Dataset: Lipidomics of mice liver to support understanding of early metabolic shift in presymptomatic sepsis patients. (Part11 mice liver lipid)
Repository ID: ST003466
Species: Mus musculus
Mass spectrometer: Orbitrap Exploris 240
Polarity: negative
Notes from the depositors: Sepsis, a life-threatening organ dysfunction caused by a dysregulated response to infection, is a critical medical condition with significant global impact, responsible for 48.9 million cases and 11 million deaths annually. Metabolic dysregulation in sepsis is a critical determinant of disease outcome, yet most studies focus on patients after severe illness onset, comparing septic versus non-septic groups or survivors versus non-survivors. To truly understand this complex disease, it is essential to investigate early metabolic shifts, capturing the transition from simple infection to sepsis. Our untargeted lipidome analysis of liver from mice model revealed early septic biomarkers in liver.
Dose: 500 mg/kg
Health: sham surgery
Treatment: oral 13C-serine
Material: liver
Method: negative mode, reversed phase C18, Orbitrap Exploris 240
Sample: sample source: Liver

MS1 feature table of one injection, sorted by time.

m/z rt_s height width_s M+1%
225.897 316 1.8e5 3 -
217.866 316 1.7e5 4 -
681.422 316 1.6e5 4 43
209.834 316 1.3e5 3 -
201.071 316 1.2e5 6 -
218.817 316 9.0e4 6 -
586.820 316 6.6e4 24 -
242.898 316 6.6e4 40 -
203.087 317 2.6e5 7 -
802.122 317 2.2e5 5 71
789.144 317 1.7e5 5 63
632.493 317 1.7e5 6 48
833.033 317 1.4e5 5 76
588.466 317 1.1e5 6 43
815.140 317 9.7e4 5 80
295.043 317 6.1e4 14 -
628.806 317 6.1e4 11 -
909.090 317 5.9e4 4 84
811.128 318 1.1e5 5 47
745.549 318 6.1e4 3 -
203.074 318 7.8e4 7 -
305.917 318 6.9e4 13 -
958.437 318 6.7e4 6 -
771.517 319 3.3e5 5 58
828.479 320 1.6e5 6 66
239.949 320 1.5e5 3 -
890.449 320 8.8e4 7 74
916.531 320 1.4e5 7 45
896.467 320 6.7e4 6 71
834.507 321 1.1e5 5 67
978.501 321 7.1e4 7 60
838.515 321 6.3e4 6 -
966.547 322 7.6e4 7 85
760.492 323 1.5e5 6 49
554.869 323 6.0e4 49 -
822.070 324 2.1e5 6 67
893.155 324 2.0e5 5 -
894.156 324 1.8e5 5 83
1009.128 324 1.3e5 5 75
1007.148 324 9.6e4 5 85
